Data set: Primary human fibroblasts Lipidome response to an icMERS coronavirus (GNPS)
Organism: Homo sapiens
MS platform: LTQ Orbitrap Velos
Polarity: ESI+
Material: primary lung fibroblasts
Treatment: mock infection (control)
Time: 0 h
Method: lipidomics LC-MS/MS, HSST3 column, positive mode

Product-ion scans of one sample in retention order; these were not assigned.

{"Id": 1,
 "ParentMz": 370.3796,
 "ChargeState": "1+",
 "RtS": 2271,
 "x": [129.061, 147.050, 185.062, 203.187, 241.197, 245.168, 259.172, 283.167, 287.352, 309.362, 311.202, 312.285, 329.361, 335.318, 336.409, 353.400, 355.072],
 "intensity": [8.9, 7.6, 3.6, 4.9, 15.3, 6.4, 53.5, 3.2, 4.8, 3.9, 3.5, 3.2, 3.0, 8.5, 8.0, 85.2, 100.0]}

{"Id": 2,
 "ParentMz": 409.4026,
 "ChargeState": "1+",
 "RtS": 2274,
 "x": [95.085, 97.101, 107.085, 109.101, 111.117, 114.091, 121.101, 123.116, 125.132, 135.116, 137.132, 141.127, 149.132, 151.148, 163.148, 165.163, 171.148, 177.163, 179.179, 191.179, 353.250, 367.224],
 "intensity": [51.1, 67.8, 9.0, 92.7, 73.7, 13.8, 15.1, 100.0, 30.7, 11.6, 60.4, 12.1, 21.2, 50.6, 13.5, 36.5, 18.4, 15.1, 10.7, 16.5, 9.1, 9.6]}

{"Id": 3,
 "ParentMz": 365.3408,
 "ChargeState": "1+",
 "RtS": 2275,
 "x": [95.085, 97.101, 109.101, 111.080, 111.116, 113.059, 123.080, 123.116, 127.075, 137.095, 137.132, 141.091, 151.111, 151.147, 155.106, 165.163, 179.142, 193.158, 197.153, 319.334, 347.330, 365.337],
 "intensity": [43.5, 31.3, 69.5, 17.5, 32.3, 80.2, 28.9, 75.2, 23.2, 36.8, 67.7, 21.8, 29.2, 48.9, 34.3, 28.0, 23.1, 15.5, 15.5, 27.1, 26.7, 100.0]}

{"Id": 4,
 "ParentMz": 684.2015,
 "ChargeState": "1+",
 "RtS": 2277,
 "x": [149.044, 167.055, 207.031, 221.083, 223.063, 225.042, 239.094, 266.998, 281.050, 285.009, 299.060, 324.985, 341.017, 342.998, 355.068, 359.027, 400.983, 418.994, 429.087],
 "intensity": [50.0, 13.1, 3.2, 34.2, 7.2, 37.5, 23.5, 4.3, 11.3, 36.3, 23.5, 6.5, 53.0, 3.1, 33.8, 100.0, 13.4, 9.1, 7.5]}

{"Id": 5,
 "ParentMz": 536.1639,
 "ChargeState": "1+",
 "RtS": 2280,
 "x": [149.045, 167.055, 221.084, 223.063, 225.042, 239.094, 281.051, 299.061, 326.965, 341.017, 344.975, 359.028, 415.036, 503.106],
 "intensity": [49.2, 13.8, 9.7, 10.1, 3.3, 6.5, 57.1, 100.0, 4.5, 7.1, 20.7, 15.1, 46.5, 3.3]}

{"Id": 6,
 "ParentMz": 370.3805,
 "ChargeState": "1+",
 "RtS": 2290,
 "x": [124.149, 323.396, 334.416, 335.395, 352.390, 353.311],
 "intensity": [4.1, 10.4, 16.1, 6.0, 100.0, 8.2]}

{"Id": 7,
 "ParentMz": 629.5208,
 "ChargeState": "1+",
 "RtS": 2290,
 "x": [363.273, 431.335, 461.333, 475.397, 487.397, 517.396, 543.459, 614.497, 629.520],
 "intensity": [1.5, 18.7, 2.4, 7.4, 2.5, 38.3, 7.6, 1.7, 100.0]}

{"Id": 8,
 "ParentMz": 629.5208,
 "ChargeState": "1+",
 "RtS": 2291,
 "x": [364.326, 431.393, 461.475, 475.468, 487.541, 517.468, 518.126, 543.646, 612.612],
 "intensity": [4.0, 17.5, 3.5, 3.3, 7.4, 100.0, 4.0, 14.3, 4.2]}

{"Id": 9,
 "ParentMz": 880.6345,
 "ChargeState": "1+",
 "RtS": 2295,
 "x": [111.044, 171.137, 227.199, 283.262],
 "intensity": [3.1, 15.3, 100.0, 15.8]}

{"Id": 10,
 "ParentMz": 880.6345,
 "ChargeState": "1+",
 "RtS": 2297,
 "x": [227.168, 228.041, 283.297, 793.660, 862.865, 863.693, 880.636],
 "intensity": [100.0, 3.1, 23.8, 8.7, 4.6, 17.8, 6.6]}

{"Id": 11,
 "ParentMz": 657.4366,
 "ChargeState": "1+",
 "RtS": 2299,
 "x": [337.255, 451.425, 511.421, 525.427, 526.881, 537.636, 555.507, 559.539, 569.481, 572.413, 595.587, 597.459, 598.786, 599.625, 600.549, 601.516, 613.456, 622.458, 625.514, 638.490, 639.497, 640.576],
 "intensity": [12.8, 12.5, 15.5, 14.2, 20.0, 23.4, 44.8, 21.4, 13.0, 42.9, 12.3, 38.9, 21.7, 29.0, 18.6, 13.2, 26.4, 17.3, 13.5, 16.9, 100.0, 82.9]}

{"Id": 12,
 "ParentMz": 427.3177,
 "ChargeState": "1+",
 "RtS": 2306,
 "x": [111.059, 129.024, 185.067, 201.162, 203.134, 217.054, 269.152, 287.268, 297.315, 301.291, 315.230, 327.289, 329.305, 345.370, 353.357, 367.351, 369.182, 371.329, 385.337, 397.394, 409.388, 410.406],
 "intensity": [6.6, 10.9, 21.7, 4.1, 6.2, 10.6, 100.0, 24.4, 14.4, 8.5, 59.5, 59.4, 4.8, 3.8, 6.4, 11.2, 6.2, 34.6, 3.6, 8.8, 71.7, 11.9]}

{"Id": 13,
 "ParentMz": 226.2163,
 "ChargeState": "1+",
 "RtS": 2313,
 "x": [100.131, 101.077, 122.099, 123.104, 136.076, 141.096, 141.981, 150.141, 155.121, 164.188, 166.073, 167.136, 180.102, 198.187, 208.146, 209.176],
 "intensity": [18.6, 3.3, 7.5, 5.7, 3.5, 16.3, 6.1, 20.3, 5.0, 3.3, 36.5, 100.0, 4.7, 4.2, 42.3, 15.0]}

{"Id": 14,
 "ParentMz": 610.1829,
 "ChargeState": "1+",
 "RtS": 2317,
 "x": [149.044, 150.043, 167.055, 221.083, 222.083, 239.094, 240.094, 281.050, 282.050, 285.008, 286.009, 299.061, 300.061, 345.974, 355.068, 356.069, 400.983, 401.983, 415.035, 416.036, 418.992, 419.994],
 "intensity": [18.7, 5.1, 5.5, 25.2, 12.5, 16.7, 10.2, 11.1, 9.6, 24.4, 19.6, 17.2, 15.7, 3.6, 70.8, 100.0, 6.4, 11.1, 5.2, 10.1, 4.1, 7.5]}

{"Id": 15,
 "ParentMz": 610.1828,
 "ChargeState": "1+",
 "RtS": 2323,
 "x": [149.044, 167.055, 221.083, 239.094, 266.998, 281.050, 285.009, 299.061, 344.975, 355.069, 400.983, 415.035, 418.994],
 "intensity": [15.8, 4.3, 24.7, 16.2, 3.6, 12.4, 26.8, 21.4, 4.3, 100.0, 10.4, 10.6, 8.0]}

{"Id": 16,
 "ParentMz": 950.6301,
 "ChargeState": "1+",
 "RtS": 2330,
 "x": [287.014, 309.286, 599.509, 637.570, 709.516, 747.516, 765.472, 785.493, 803.465, 821.521, 830.721, 841.646, 859.636, 863.745, 865.411, 866.563, 877.423, 890.755, 897.758, 907.106, 915.746, 933.444],
 "intensity": [11.3, 6.1, 5.2, 7.2, 10.4, 15.2, 53.2, 17.3, 51.7, 100.0, 5.1, 50.2, 35.2, 13.3, 20.9, 10.5, 13.8, 6.3, 46.7, 5.0, 32.5, 17.7]}

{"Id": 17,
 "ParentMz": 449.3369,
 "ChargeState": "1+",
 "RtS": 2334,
 "x": [123.146, 327.353, 347.286, 361.367, 371.331, 389.391, 391.480, 393.437, 403.363, 404.440, 405.395, 413.371, 417.509, 431.442, 432.468, 433.229],
 "intensity": [5.5, 3.4, 3.4, 4.4, 5.5, 7.5, 7.1, 5.2, 4.4, 3.5, 4.2, 8.5, 4.3, 100.0, 9.1, 6.7]}

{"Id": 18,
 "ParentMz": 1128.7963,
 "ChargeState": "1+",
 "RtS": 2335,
 "x": [227.226, 255.234, 256.090, 387.427, 603.611, 857.823, 885.790, 1110.660, 1111.890],
 "intensity": [17.5, 100.0, 3.9, 7.6, 4.3, 3.7, 3.4, 4.6, 48.9]}

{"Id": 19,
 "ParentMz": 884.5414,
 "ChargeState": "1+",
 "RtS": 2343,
 "x": [96.050, 98.937, 106.892, 138.881, 171.137, 184.073, 199.168, 227.199, 240.221, 255.231, 283.262, 288.957, 312.321, 356.292, 360.341, 457.083, 465.680, 493.105, 499.722, 731.142, 797.499, 833.339],
 "intensity": [4.6, 4.6, 5.9, 5.0, 8.8, 19.2, 6.4, 100.0, 6.2, 11.3, 8.9, 5.7, 12.1, 6.8, 5.0, 5.4, 6.0, 5.1, 5.9, 5.4, 35.2, 6.2]}

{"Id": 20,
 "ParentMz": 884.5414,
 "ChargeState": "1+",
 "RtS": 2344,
 "x": [227.237, 283.307, 323.314, 628.627, 696.523, 699.666, 743.781, 783.669, 797.599, 799.083, 799.938, 808.599, 821.777, 824.723, 838.774, 840.301, 849.207, 850.647, 852.781, 862.411, 866.781, 867.749],
 "intensity": [36.2, 9.1, 10.0, 9.8, 7.5, 17.9, 8.7, 10.2, 100.0, 16.5, 25.4, 7.0, 16.3, 14.3, 8.0, 13.3, 22.2, 8.2, 15.6, 8.1, 44.7, 16.9]}

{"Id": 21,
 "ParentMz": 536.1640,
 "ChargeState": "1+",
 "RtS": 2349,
 "x": [149.044, 167.055, 221.083, 223.063, 225.042, 239.094, 281.050, 299.061, 326.964, 341.016, 344.975, 359.027, 415.035, 503.105],
 "intensity": [51.3, 16.8, 10.3, 10.0, 3.3, 6.6, 58.3, 100.0, 4.8, 8.9, 20.6, 16.5, 46.6, 3.3]}

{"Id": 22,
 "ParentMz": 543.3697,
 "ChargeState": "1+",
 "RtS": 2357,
 "x": [259.071, 311.242, 371.020, 405.440, 411.231, 423.426, 426.512, 431.477, 459.491, 467.431, 469.983, 483.353, 485.401, 487.383, 499.451, 500.584, 508.515, 511.490, 525.420, 526.397, 527.457, 535.019],
 "intensity": [5.8, 5.6, 6.5, 7.1, 13.3, 8.1, 7.7, 6.3, 7.6, 9.6, 6.0, 19.0, 15.1, 32.2, 5.9, 6.7, 16.7, 7.9, 100.0, 39.4, 7.4, 9.3]}

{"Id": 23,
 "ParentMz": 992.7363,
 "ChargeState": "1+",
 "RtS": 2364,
 "x": [277.301, 295.286, 333.388, 351.331, 369.346, 489.437, 491.510, 515.517, 517.441, 533.460, 535.537, 553.525, 627.610, 645.657, 663.611, 809.737, 812.023, 903.947, 907.897, 921.834, 974.840, 975.860],
 "intensity": [51.8, 59.7, 10.6, 39.7, 20.5, 12.1, 9.9, 34.2, 25.2, 18.3, 30.3, 15.5, 98.5, 100.0, 20.0, 15.6, 9.9, 12.1, 10.3, 11.3, 18.0, 19.1]}

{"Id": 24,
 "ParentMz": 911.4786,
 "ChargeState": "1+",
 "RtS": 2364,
 "x": [124.937, 171.137, 176.991, 198.974, 227.199, 309.278, 373.210, 509.202, 527.212, 561.253, 583.238, 911.477],
 "intensity": [1.3, 2.3, 2.1, 0.8, 2.3, 2.0, 1.8, 25.9, 17.9, 1.1, 2.1, 100.0]}

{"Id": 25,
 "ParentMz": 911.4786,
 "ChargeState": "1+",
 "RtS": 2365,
 "x": [509.280, 510.276, 527.363, 893.579],
 "intensity": [100.0, 20.1, 4.1, 3.0]}

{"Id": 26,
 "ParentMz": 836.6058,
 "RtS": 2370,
 "x": [171.137, 184.073, 207.997, 227.199, 283.262],
 "intensity": [17.0, 5.7, 6.3, 100.0, 16.3]}

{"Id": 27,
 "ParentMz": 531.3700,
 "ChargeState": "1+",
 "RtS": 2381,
 "x": [151.019, 209.145, 221.129, 399.249, 401.305, 415.431, 419.349, 431.352, 443.416, 457.467, 471.352, 473.483, 474.524, 475.425, 485.501, 486.460, 487.414, 495.442, 499.383, 512.723, 513.483, 514.453],
 "intensity": [5.0, 5.0, 20.3, 5.1, 5.5, 5.2, 7.2, 8.0, 5.6, 19.5, 16.4, 24.4, 6.5, 46.1, 7.2, 5.2, 11.7, 14.6, 12.0, 26.1, 100.0, 10.3]}

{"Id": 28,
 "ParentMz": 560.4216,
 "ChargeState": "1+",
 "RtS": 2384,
 "x": [442.405, 447.443, 473.445, 483.409, 484.421, 485.265, 497.221, 498.472, 499.422, 500.501, 501.484, 502.495, 504.259, 514.807, 515.870, 516.560, 524.197, 525.307, 528.546, 541.675, 542.534, 543.478],
 "intensity": [22.6, 9.1, 76.4, 8.4, 13.4, 9.2, 10.0, 18.8, 18.4, 15.6, 8.4, 25.4, 50.9, 8.7, 8.5, 8.8, 10.7, 14.8, 14.0, 65.8, 100.0, 84.8]}

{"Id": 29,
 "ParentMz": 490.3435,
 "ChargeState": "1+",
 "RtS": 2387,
 "x": [109.101, 167.076, 171.104, 183.075, 290.324, 336.361, 370.171, 375.314, 386.951, 453.256, 484.342],
 "intensity": [28.8, 18.1, 20.3, 20.6, 18.9, 100.0, 22.5, 19.1, 19.7, 22.7, 18.1]}

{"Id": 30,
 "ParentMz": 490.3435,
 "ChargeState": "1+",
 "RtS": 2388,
 "x": [315.300, 329.260, 336.294, 371.233, 374.431, 386.342, 403.145, 415.327, 417.201, 430.474, 431.280, 432.501, 433.493, 434.414, 437.452, 446.301, 454.736, 455.526, 458.446, 472.459, 473.448, 481.853],
 "intensity": [6.9, 9.0, 9.1, 23.5, 7.3, 7.9, 9.1, 10.0, 6.9, 10.1, 7.0, 14.0, 9.3, 14.4, 7.6, 13.9, 16.9, 22.8, 8.2, 100.0, 72.6, 14.7]}

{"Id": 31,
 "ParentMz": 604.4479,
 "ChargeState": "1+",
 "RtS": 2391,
 "x": [132.058, 340.344, 431.445, 446.942, 474.213, 492.500, 503.450, 516.571, 519.597, 528.478, 531.456, 543.061, 544.419, 545.569, 546.461, 547.321, 569.004, 569.606, 574.515, 585.631, 586.579, 587.497],
 "intensity": [100.0, 6.9, 8.2, 7.4, 7.1, 20.0, 6.8, 7.7, 9.6, 7.0, 6.8, 9.3, 17.1, 27.3, 22.5, 7.9, 10.2, 9.4, 7.0, 13.6, 86.2, 80.0]}

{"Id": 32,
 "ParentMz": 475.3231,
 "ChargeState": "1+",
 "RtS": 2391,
 "x": [109.101, 123.116, 306.131, 307.135, 361.189, 362.195, 363.198, 418.257, 419.260, 475.324],
 "intensity": [3.9, 4.0, 6.3, 4.9, 10.9, 63.5, 100.0, 13.0, 58.1, 12.8]}

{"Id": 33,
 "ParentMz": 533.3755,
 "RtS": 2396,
 "x": [329.281, 417.389, 445.496, 459.489, 471.765, 473.465, 474.374, 475.370, 477.472, 487.474, 489.560, 491.352, 497.513, 515.415, 516.392],
 "intensity": [3.6, 5.8, 6.7, 17.0, 4.0, 91.5, 100.0, 13.6, 5.2, 4.4, 3.0, 3.1, 4.5, 70.1, 16.5]}

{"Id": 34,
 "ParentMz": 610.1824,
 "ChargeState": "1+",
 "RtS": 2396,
 "x": [149.044, 167.055, 221.083, 239.094, 266.998, 281.050, 285.009, 299.061, 344.975, 355.069, 400.983, 415.035, 418.994],
 "intensity": [18.3, 5.1, 26.5, 17.3, 4.3, 12.9, 31.2, 22.3, 6.0, 100.0, 12.0, 9.8, 8.3]}

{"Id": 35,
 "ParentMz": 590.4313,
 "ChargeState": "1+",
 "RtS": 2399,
 "x": [505.255, 506.297, 530.576, 532.459, 545.593, 554.918, 555.665, 558.576, 570.447, 572.485, 573.495, 574.309, 582.290],
 "intensity": [3.6, 3.0, 7.0, 3.2, 5.9, 4.2, 5.4, 6.0, 3.1, 26.4, 100.0, 3.9, 5.0]}

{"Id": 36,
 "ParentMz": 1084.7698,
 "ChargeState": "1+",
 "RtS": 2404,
 "x": [227.198, 255.194, 271.287, 1067.161, 1067.986],
 "intensity": [41.2, 100.0, 3.2, 6.7, 25.4]}

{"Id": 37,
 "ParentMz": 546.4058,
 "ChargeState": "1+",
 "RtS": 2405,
 "x": [461.501, 472.535, 473.427, 475.908, 476.559, 486.522, 488.537, 489.399, 490.351, 510.447, 511.549, 527.593, 528.559, 529.474],
 "intensity": [3.4, 5.1, 100.0, 3.3, 3.8, 5.4, 4.6, 3.3, 24.6, 3.0, 3.4, 6.0, 33.3, 73.5]}

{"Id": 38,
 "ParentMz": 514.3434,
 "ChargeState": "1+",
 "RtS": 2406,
 "x": [402.290, 458.331],
 "intensity": [17.7, 100.0]}

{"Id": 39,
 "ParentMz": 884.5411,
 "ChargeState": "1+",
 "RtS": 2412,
 "x": [227.245, 278.897, 662.798, 699.713, 701.822, 738.457, 776.166, 783.748, 797.710, 799.702, 801.153, 802.158, 808.934, 822.469, 825.135, 825.921, 826.742, 832.601, 843.998, 849.887, 866.706, 867.572],
 "intensity": [26.1, 9.6, 10.9, 20.5, 9.1, 8.8, 10.3, 10.6, 100.0, 13.4, 9.3, 13.5, 17.7, 9.1, 27.1, 16.6, 10.3, 11.5, 10.3, 14.3, 65.0, 33.3]}

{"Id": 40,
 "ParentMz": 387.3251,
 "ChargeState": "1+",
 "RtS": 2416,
 "x": [173.157, 201.134, 201.943, 219.147, 255.283, 331.291, 369.395, 370.393],
 "intensity": [7.2, 100.0, 6.0, 8.9, 3.3, 3.2, 15.9, 70.4]}

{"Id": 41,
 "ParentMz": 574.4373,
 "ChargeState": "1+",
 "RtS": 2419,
 "x": [227.223, 255.187, 256.317, 301.191, 311.295, 384.915, 427.434, 473.392, 487.085, 489.264, 497.322, 514.503, 515.354, 516.456, 517.570, 518.447, 538.630, 539.412, 555.703, 556.521, 557.516, 565.684],
 "intensity": [9.4, 30.6, 12.7, 18.6, 12.1, 8.8, 10.7, 62.9, 11.0, 18.8, 10.6, 12.0, 26.2, 100.0, 10.2, 16.9, 13.1, 20.2, 24.8, 92.0, 59.1, 19.3]}

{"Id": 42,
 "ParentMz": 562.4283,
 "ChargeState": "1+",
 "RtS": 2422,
 "x": [362.054, 432.433, 449.502, 467.191, 474.721, 475.474, 476.495, 477.315, 488.531, 499.549, 502.515, 503.364, 504.505, 505.409, 506.408, 518.693, 526.701, 527.495, 530.595, 543.792, 544.496, 545.391],
 "intensity": [9.8, 7.4, 10.4, 100.0, 15.9, 16.0, 9.0, 13.0, 6.8, 6.8, 13.8, 7.6, 15.8, 8.5, 18.3, 7.2, 7.7, 15.6, 8.5, 19.6, 78.1, 51.3]}

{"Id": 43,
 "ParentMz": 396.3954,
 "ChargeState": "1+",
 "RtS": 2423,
 "x": [152.192, 309.338, 326.330, 336.381, 337.370, 360.396, 361.371, 378.408, 379.375],
 "intensity": [4.0, 3.7, 3.9, 5.3, 11.3, 10.2, 4.6, 100.0, 32.3]}

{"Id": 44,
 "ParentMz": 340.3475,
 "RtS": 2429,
 "x": [303.367, 304.316, 305.314, 322.335, 323.331],
 "intensity": [3.2, 20.7, 45.6, 45.9, 100.0]}

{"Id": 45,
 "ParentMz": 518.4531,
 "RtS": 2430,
 "x": [251.236, 363.322, 406.375, 473.358, 500.402, 501.451],
 "intensity": [3.0, 4.6, 51.6, 100.0, 3.9, 4.2]}

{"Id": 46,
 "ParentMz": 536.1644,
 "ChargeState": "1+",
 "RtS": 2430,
 "x": [147.065, 149.044, 167.055, 221.083, 223.063, 225.042, 239.094, 281.050, 299.061, 326.964, 341.017, 344.975, 359.027, 415.035],
 "intensity": [3.1, 53.0, 14.6, 10.8, 10.4, 4.2, 6.8, 60.1, 100.0, 5.5, 8.1, 22.3, 17.0, 41.9]}

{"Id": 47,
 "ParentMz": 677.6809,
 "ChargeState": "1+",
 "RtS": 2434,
 "x": [338.393, 339.399, 340.398, 617.589, 659.639, 660.678, 661.688],
 "intensity": [63.8, 100.0, 62.3, 3.5, 9.8, 4.6, 3.4]}

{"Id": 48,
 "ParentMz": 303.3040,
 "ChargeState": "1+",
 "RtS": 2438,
 "x": [81.081, 95.058, 107.074, 109.063, 121.087, 123.078, 135.066, 137.080, 149.068, 151.091, 163.108, 177.095, 191.172, 193.213, 205.167, 207.260, 219.173, 221.192, 233.201, 247.228, 261.306, 275.286],
 "intensity": [17.3, 20.0, 18.2, 18.3, 47.1, 18.8, 88.5, 18.6, 100.0, 17.2, 71.1, 56.2, 49.3, 19.4, 50.8, 24.1, 56.6, 34.8, 54.9, 52.0, 25.2, 12.1]}

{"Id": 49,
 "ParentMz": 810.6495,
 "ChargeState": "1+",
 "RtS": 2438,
 "x": [120.966, 124.999, 146.981, 184.073, 207.997],
 "intensity": [10.5, 5.0, 8.7, 100.0, 18.0]}

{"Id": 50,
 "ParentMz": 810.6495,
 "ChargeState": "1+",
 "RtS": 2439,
 "x": [184.093, 208.074, 448.035, 473.277, 529.552, 603.788, 625.719, 627.710, 669.749, 712.583, 723.672, 725.816, 751.584, 752.470, 760.745, 766.619, 767.662, 775.644, 778.847, 792.729, 793.660, 801.371],
 "intensity": [17.5, 15.3, 5.5, 26.0, 4.9, 12.9, 51.0, 18.5, 11.3, 18.6, 44.1, 8.7, 100.0, 12.4, 5.0, 5.7, 6.1, 6.8, 8.3, 29.0, 96.6, 9.3]}

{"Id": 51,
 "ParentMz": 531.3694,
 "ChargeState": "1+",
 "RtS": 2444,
 "x": [227.206, 255.190, 333.316, 385.215, 403.332, 405.453, 415.333, 418.149, 419.413, 443.353, 455.416, 457.364, 459.326, 471.452, 473.480, 475.327, 485.463, 486.854, 488.471, 499.429, 513.401, 514.474],
 "intensity": [8.7, 8.2, 8.2, 7.9, 12.2, 9.5, 11.7, 10.6, 11.1, 8.3, 9.5, 8.2, 17.6, 12.5, 29.2, 89.3, 13.4, 8.4, 7.8, 9.0, 100.0, 19.0]}

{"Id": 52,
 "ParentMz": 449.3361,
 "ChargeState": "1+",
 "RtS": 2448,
 "x": [123.119, 137.091, 140.174, 151.164, 219.192, 323.335, 348.409, 349.414, 361.355, 362.424, 375.459, 376.429, 389.349, 391.359, 392.469, 393.241, 403.425, 405.463, 413.487, 431.416, 432.393, 433.258],
 "intensity": [5.2, 3.1, 6.6, 3.5, 4.2, 3.3, 7.2, 6.5, 3.8, 4.1, 3.1, 3.5, 5.6, 15.1, 8.7, 3.3, 4.2, 6.0, 10.6, 100.0, 10.9, 7.3]}

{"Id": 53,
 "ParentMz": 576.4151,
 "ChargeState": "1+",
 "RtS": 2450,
 "x": [405.394, 412.421, 476.411, 488.541, 491.653, 502.535, 513.719, 515.525, 516.520, 517.492, 518.522, 519.612, 521.532, 531.496, 532.549, 533.505, 541.478, 544.533, 556.578, 557.600, 558.547, 559.437],
 "intensity": [6.3, 5.4, 9.4, 9.8, 8.8, 7.2, 8.4, 8.4, 11.8, 11.8, 8.6, 20.8, 13.5, 9.8, 7.6, 7.1, 27.6, 8.1, 5.4, 35.6, 100.0, 52.0]}

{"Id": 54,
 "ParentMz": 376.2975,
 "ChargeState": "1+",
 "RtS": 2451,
 "x": [123.131, 152.174, 153.046, 166.194, 169.198, 179.220, 197.196, 249.266, 288.297, 295.159, 299.121, 316.226, 318.341, 321.201, 331.185, 341.273, 344.403, 348.138, 357.371, 358.390, 359.316, 373.435],
 "intensity": [15.6, 9.1, 4.4, 5.0, 4.7, 4.7, 4.6, 12.3, 5.9, 4.6, 6.5, 10.6, 14.2, 41.1, 4.6, 20.4, 5.0, 7.9, 6.7, 100.0, 43.2, 4.3]}

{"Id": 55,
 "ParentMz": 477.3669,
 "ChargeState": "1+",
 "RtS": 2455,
 "x": [193.138, 309.252, 364.406, 365.426, 393.381, 395.387, 401.455, 403.357, 417.437, 419.494, 421.346, 431.486, 433.360, 445.403, 459.402, 460.491],
 "intensity": [4.1, 3.7, 3.6, 4.7, 3.5, 3.1, 6.0, 6.0, 11.2, 7.4, 21.9, 6.4, 3.4, 16.3, 100.0, 29.5]}

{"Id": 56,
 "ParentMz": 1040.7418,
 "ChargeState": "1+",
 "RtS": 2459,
 "x": [227.164, 255.240, 299.373, 359.369, 1023.879],
 "intensity": [45.9, 100.0, 3.1, 3.0, 21.4]}

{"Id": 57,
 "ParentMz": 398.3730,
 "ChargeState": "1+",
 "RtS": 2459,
 "x": [97.101, 111.044, 128.070, 129.054, 139.092, 142.084, 180.172, 210.037, 213.053, 260.003, 280.114, 316.944, 325.337, 338.337, 338.378, 368.387, 380.387],
 "intensity": [7.2, 13.4, 18.6, 6.9, 4.8, 6.3, 5.8, 5.3, 12.4, 6.1, 5.3, 5.7, 12.8, 9.1, 11.6, 42.7, 100.0]}

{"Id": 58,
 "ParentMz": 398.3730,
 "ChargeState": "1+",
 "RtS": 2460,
 "x": [111.122, 128.131, 189.169, 267.163, 268.221, 271.228, 282.250, 283.270, 285.256, 286.297, 299.212, 321.367, 322.844, 325.388, 339.378, 341.367, 342.400, 354.321, 362.347, 363.290, 369.455, 381.379],
 "intensity": [6.3, 19.4, 5.8, 7.3, 11.7, 5.9, 5.7, 5.9, 6.1, 5.9, 68.5, 5.9, 9.8, 5.5, 11.3, 7.2, 6.2, 11.2, 9.2, 9.2, 7.9, 100.0]}

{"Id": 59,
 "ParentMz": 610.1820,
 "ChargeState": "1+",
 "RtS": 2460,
 "x": [149.044, 167.055, 221.083, 239.094, 266.998, 281.050, 285.009, 299.061, 344.975, 355.069, 400.983, 415.035, 418.994],
 "intensity": [16.4, 4.5, 23.7, 14.8, 3.1, 11.4, 27.9, 21.2, 4.4, 100.0, 10.3, 9.6, 7.5]}

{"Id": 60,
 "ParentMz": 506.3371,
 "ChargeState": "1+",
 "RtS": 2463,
 "x": [165.042, 279.310, 284.099, 357.126, 408.394, 418.184, 421.024, 432.387, 434.358, 444.739, 446.426, 448.531, 460.538, 462.371, 470.452, 471.444, 474.421, 478.506, 487.853, 488.519, 489.518, 497.700],
 "intensity": [3.3, 3.5, 3.2, 3.6, 9.6, 4.2, 3.8, 7.8, 3.8, 4.0, 7.2, 10.9, 3.9, 4.9, 18.3, 3.7, 6.3, 3.2, 15.4, 100.0, 23.0, 8.9]}
